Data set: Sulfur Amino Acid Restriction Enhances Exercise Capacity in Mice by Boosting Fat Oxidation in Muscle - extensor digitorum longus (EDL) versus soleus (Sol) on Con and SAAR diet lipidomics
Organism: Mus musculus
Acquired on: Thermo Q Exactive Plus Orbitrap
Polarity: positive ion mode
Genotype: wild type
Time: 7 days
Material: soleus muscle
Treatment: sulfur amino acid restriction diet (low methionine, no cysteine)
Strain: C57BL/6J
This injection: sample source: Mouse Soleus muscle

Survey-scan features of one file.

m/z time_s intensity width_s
669.628 1242 2.8e5 29
966.846 1242 2.2e5 13
966.867 1242 2.0e5 8
950.873 1243 7.6e5 11
934.842 1243 5.1e5 7
992.884 1243 3.7e5 8
861.790 1243 3.4e5 11
988.889 1243 2.7e5 7
879.646 1244 6.5e5 8
877.980 1246 4.8e5 11
418.279 1246 1.9e5 18
719.648 1246 1.9e5 6
886.820 1247 1.5e6 13
980.862 1247 1.3e6 18
976.889 1247 7.4e5 13
951.877 1247 5.6e5 10
960.857 1249 4.9e5 11
504.316 1249 1.7e5 11
969.859 1250 8.3e5 13
977.891 1250 7.9e5 11
903.964 1250 7.6e5 10
925.760 1250 1.9e5 11
603.534 1251 1.7e6 13
631.565 1253 9.8e5 11
868.824 1254 4.5e5 11
913.820 1254 2.0e5 7
